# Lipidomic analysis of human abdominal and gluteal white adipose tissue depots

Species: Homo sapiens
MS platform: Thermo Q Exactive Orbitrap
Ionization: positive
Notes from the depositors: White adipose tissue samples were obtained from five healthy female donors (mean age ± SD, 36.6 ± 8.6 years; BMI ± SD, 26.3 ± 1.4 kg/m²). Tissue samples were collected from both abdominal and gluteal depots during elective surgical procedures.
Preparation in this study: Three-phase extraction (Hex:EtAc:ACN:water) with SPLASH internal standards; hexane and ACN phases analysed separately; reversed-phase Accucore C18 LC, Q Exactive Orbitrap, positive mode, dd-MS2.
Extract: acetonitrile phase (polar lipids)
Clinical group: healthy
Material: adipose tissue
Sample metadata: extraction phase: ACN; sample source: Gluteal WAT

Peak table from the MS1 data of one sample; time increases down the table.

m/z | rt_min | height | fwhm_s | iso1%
715.4741 | 8.82 | 4.4e4 | 27 | -
742.5630 | 8.87 | 3.7e5 | 11 | -
397.3798 | 8.87 | 3.1e5 | 11 | -
538.5571 | 8.87 | 7.7e4 | 11 | -
795.5709 | 8.87 | 7.4e4 | 35 | -
374.0638 | 8.87 | 6.8e4 | 195 | -
272.2225 | 8.87 | 4.9e4 | 21 | -
792.5795 | 8.91 | 1.8e5 | 21 | -
481.4742 | 8.91 | 1.5e5 | 11 | -
409.3111 | 8.91 | 1.4e5 | 11 | -
511.3778 | 8.91 | 7.3e4 | 16 | -
775.5497 | 8.91 | 6.9e4 | 21 | -
461.8302 | 8.91 | 5.9e4 | 40 | -
270.2149 | 8.91 | 5.9e4 | 147 | -
766.5389 | 8.91 | 5.5e4 | 16 | -
677.5607 | 8.95 | 3.0e5 | 16 | 40
802.5373 | 8.95 | 2.4e5 | 16 | 65
556.8613 | 8.95 | 1.4e5 | 248 | -
361.2738 | 8.95 | 7.4e4 | 11 | -
424.2034 | 8.95 | 6.2e4 | 117 | -
439.9979 | 8.95 | 5.3e4 | 27 | -
824.7703 | 8.95 | 4.6e4 | 29 | -
301.9008 | 8.95 | 4.5e4 | 27 | -
498.9025 | 9.00 | 3.2e5 | 286 | -
804.5525 | 9.00 | 2.6e5 | 37 | 50
446.8890 | 9.00 | 7.6e4 | 219 | -
481.2849 | 9.00 | 5.3e4 | 37 | -
738.5450 | 9.04 | 1.5e5 | 16 | -
812.5457 | 9.04 | 1.1e5 | 35 | -
692.8365 | 9.04 | 8.1e4 | 192 | -
719.8553 | 9.04 | 5.7e4 | 48 | -
284.9106 | 9.04 | 4.5e4 | 29 | -
692.5240 | 9.09 | 2.3e5 | 16 | 44
425.2158 | 9.09 | 1.8e5 | 429 | -
688.5263 | 9.09 | 9.1e4 | 40 | -
479.2627 | 9.09 | 6.4e4 | 35 | -
411.1197 | 9.09 | 4.9e4 | 19 | -
630.8062 | 9.09 | 4.3e4 | 11 | -
711.5423 | 9.13 | 3.8e5 | 13 | 39
702.8650 | 9.13 | 9.4e4 | 208 | -
289.2743 | 9.13 | 6.1e4 | 101 | -
629.5560 | 9.13 | 5.9e4 | 150 | -
770.8524 | 9.13 | 5.8e4 | 117 | -
408.9199 | 9.13 | 5.3e4 | 48 | -
295.2124 | 9.13 | 5.0e4 | 107 | -
439.8728 | 9.13 | 4.5e4 | 53 | -
794.5697 | 9.18 | 1.4e5 | 24 | -
764.5268 | 9.18 | 9.0e4 | 21 | -
259.1909 | 9.18 | 5.9e4 | 109 | -
476.3088 | 9.18 | 5.9e4 | 152 | -
283.2269 | 9.18 | 5.6e4 | 83 | -
427.8475 | 9.18 | 5.0e4 | 24 | -
497.4251 | 9.18 | 4.8e4 | 48 | -
302.1450 | 9.22 | 1.2e5 | 243 | -
270.9782 | 9.22 | 1.1e5 | 313 | -
298.2463 | 9.22 | 6.0e4 | 205 | -
858.5269 | 9.27 | 2.7e5 | 13 | 59
880.5925 | 9.27 | 2.2e5 | 19 | -
738.5086 | 9.27 | 2.0e5 | 11 | -
715.5766 | 9.27 | 1.9e5 | 19 | -
822.6021 | 9.31 | 2.5e5 | 16 | 52
714.5442 | 9.35 | 3.1e5 | 32 | 42
610.5779 | 9.35 | 2.9e5 | 13 | 38
719.5715 | 9.35 | 1.3e5 | 11 | -
449.3609 | 9.35 | 9.5e4 | 16 | -
315.2535 | 9.35 | 6.1e4 | 24 | -
408.2858 | 9.35 | 6.0e4 | 16 | -
287.1491 | 9.35 | 5.3e4 | 32 | -
766.5358 | 9.40 | 3.6e5 | 11 | -
1067.5051 | 9.40 | 2.7e5 | 11 | -
1024.6791 | 9.40 | 2.2e5 | 11 | -
1016.5069 | 9.40 | 2.1e5 | 11 | -
854.5689 | 9.40 | 1.7e5 | 13 | -
989.4882 | 9.40 | 1.5e5 | 11 | -
955.7583 | 9.40 | 1.5e5 | 19 | -
740.5252 | 9.40 | 1.2e5 | 27 | 63
682.5997 | 9.40 | 8.4e4 | 219 | -
279.1807 | 9.40 | 7.0e4 | 230 | -
654.5690 | 9.40 | 6.6e4 | 214 | -
257.0999 | 9.40 | 6.6e4 | 43 | -
300.2175 | 9.40 | 6.5e4 | 19 | -
644.4944 | 9.40 | 6.5e4 | 221 | -
719.4248 | 9.40 | 6.3e4 | 11 | -
257.1371 | 9.40 | 6.0e4 | 211 | -
432.3328 | 9.40 | 6.0e4 | 83 | -
683.3677 | 9.40 | 5.7e4 | 19 | -
725.5216 | 9.40 | 5.2e4 | 53 | -
271.1904 | 9.40 | 5.0e4 | 45 | -
558.4738 | 9.44 | 3.8e5 | 13 | 42
640.5882 | 9.44 | 3.6e5 | 13 | 37
383.3160 | 9.44 | 2.7e5 | 13 | -
586.5047 | 9.44 | 1.1e5 | 11 | -
377.3272 | 9.44 | 7.6e4 | 190 | -
273.1854 | 9.44 | 6.8e4 | 219 | -
513.4199 | 9.44 | 6.6e4 | 152 | -
306.2431 | 9.44 | 6.6e4 | 70 | -
268.1994 | 9.44 | 6.4e4 | 174 | -
527.3678 | 9.44 | 6.2e4 | 147 | -
429.2612 | 9.44 | 5.8e4 | 88 | -
401.2183 | 9.44 | 5.7e4 | 24 | -
592.4583 | 9.49 | 3.7e5 | 13 | -
433.3681 | 9.49 | 2.4e5 | 24 | -
585.3563 | 9.49 | 2.3e5 | 11 | -
577.5201 | 9.49 | 1.6e5 | 21 | -
415.3576 | 9.49 | 1.5e5 | 13 | -
828.4751 | 9.49 | 1.2e5 | 11 | -
261.1489 | 9.49 | 6.3e4 | 11 | -
786.5424 | 9.53 | 4.6e5 | 24 | 44
806.4930 | 9.53 | 2.8e5 | 16 | 54
559.4344 | 9.53 | 1.1e5 | 13 | -
426.8422 | 9.53 | 7.4e4 | 14 | -
421.3360 | 9.53 | 6.4e4 | 160 | -
856.5089 | 9.58 | 2.9e5 | 11 | -
314.1474 | 9.58 | 1.1e5 | 291 | -
717.5626 | 9.58 | 9.2e4 | 19 | -
521.6583 | 9.58 | 8.6e4 | 104 | -
702.8648 | 9.58 | 8.5e4 | 14 | -
369.8883 | 9.58 | 8.3e4 | 14 | -
573.8510 | 9.58 | 7.1e4 | 11 | -
446.8887 | 9.58 | 6.7e4 | 11 | -
490.8705 | 9.58 | 6.6e4 | 11 | -
860.5421 | 9.62 | 1.2e5 | 16 | -
272.9450 | 9.62 | 9.9e4 | 361 | -
284.8703 | 9.62 | 7.7e4 | 11 | -
445.3684 | 9.67 | 1.2e5 | 11 | -
898.5538 | 9.76 | 3.6e5 | 16 | -
814.5730 | 9.76 | 2.9e5 | 13 | -
774.5423 | 9.76 | 1.8e5 | 16 | -
922.4798 | 9.76 | 1.4e5 | 29 | -
601.5239 | 9.76 | 1.2e5 | 51 | -
626.5372 | 9.76 | 1.1e5 | 77 | -
1120.7568 | 9.76 | 9.9e4 | 16 | -
328.0821 | 9.76 | 9.3e4 | 262 | -
469.3935 | 9.76 | 8.8e4 | 97 | -
783.5139 | 9.80 | 4.9e5 | 11 | -
889.5289 | 9.80 | 4.6e5 | 13 | -
792.5510 | 9.80 | 4.0e5 | 11 | -
778.5742 | 9.80 | 3.7e5 | 30 | 41
754.0608 | 9.80 | 3.2e5 | 8 | -
854.4892 | 9.80 | 3.1e5 | 13 | 59
739.5972 | 9.80 | 2.9e5 | 16 | -
846.5423 | 9.80 | 2.6e5 | 11 | -
940.5270 | 9.80 | 2.4e5 | 11 | -
603.5360 | 9.80 | 2.4e5 | 13 | -
704.6301 | 9.80 | 2.2e5 | 11 | -
755.0375 | 9.80 | 2.1e5 | 13 | -
929.5202 | 9.80 | 1.9e5 | 13 | -
813.4975 | 9.80 | 1.6e5 | 11 | -
851.5033 | 9.80 | 1.4e5 | 13 | -
370.1288 | 9.80 | 1.0e5 | 137 | -
432.2815 | 9.80 | 9.0e4 | 415 | -
261.0929 | 9.80 | 7.3e4 | 160 | -
732.6225 | 9.85 | 5.0e5 | 11 | -
861.5323 | 9.85 | 4.3e5 | 19 | 42
744.4946 | 9.85 | 3.9e5 | 16 | 59
510.4888 | 9.85 | 3.0e5 | 11 | -
532.4709 | 9.85 | 2.8e5 | 11 | -
828.6161 | 9.85 | 2.5e5 | 11 | -
890.5145 | 9.85 | 1.9e5 | 24 | -
845.5063 | 9.85 | 1.8e5 | 13 | -
856.5838 | 9.85 | 1.7e5 | 21 | -
950.8017 | 9.85 | 1.2e5 | 24 | -
822.7555 | 9.85 | 1.1e5 | 46 | -
629.5551 | 9.85 | 1.0e5 | 84 | -
488.3588 | 9.85 | 8.2e4 | 30 | -
876.8000 | 9.89 | 7.3e4 | 21 | -
373.2952 | 9.89 | 7.1e4 | 16 | -
353.2691 | 9.89 | 7.0e4 | 294 | -
385.3468 | 9.94 | 4.7e5 | 11 | -
273.2623 | 9.94 | 1.2e5 | 1749 | -
767.0655 | 9.94 | 1.2e5 | 11 | -
300.2018 | 9.94 | 9.1e4 | 27 | -
377.3263 | 9.94 | 9.1e4 | 59 | -
287.1491 | 9.94 | 9.0e4 | 21 | -
300.2172 | 9.94 | 8.2e4 | 24 | -
751.5733 | 9.98 | 4.4e5 | 16 | -
518.4938 | 9.98 | 4.1e5 | 11 | -
806.0614 | 9.98 | 2.5e5 | 21 | -
942.5440 | 9.98 | 1.9e5 | 13 | -
483.6472 | 9.98 | 1.3e5 | 32 | -
277.1286 | 9.98 | 1.2e5 | 161 | -
267.1722 | 9.98 | 1.1e5 | 289 | -
824.7689 | 9.98 | 1.0e5 | 27 | -
571.4614 | 9.98 | 1.0e5 | 32 | -
956.7590 | 9.98 | 8.9e4 | 32 | -
838.5614 | 10.03 | 4.3e5 | 19 | 56
793.0524 | 10.03 | 4.3e5 | 21 | -
864.5176 | 10.03 | 3.8e5 | 13 | -
807.0660 | 10.03 | 3.5e5 | 13 | -
891.5474 | 10.03 | 3.4e5 | 16 | 65
984.5137 | 10.03 | 3.3e5 | 16 | 47
823.5429 | 10.03 | 2.8e5 | 16 | -
768.0464 | 10.03 | 2.6e5 | 24 | -
759.2457 | 10.03 | 2.0e5 | 13 | -
1052.5009 | 10.03 | 1.6e5 | 19 | 58
527.4041 | 10.03 | 1.1e5 | 24 | -
647.3835 | 10.03 | 8.8e4 | 35 | -
836.5434 | 10.07 | 4.3e5 | 13 | 52
710.5139 | 10.07 | 3.2e5 | 11 | -
878.5212 | 10.07 | 3.0e5 | 16 | -
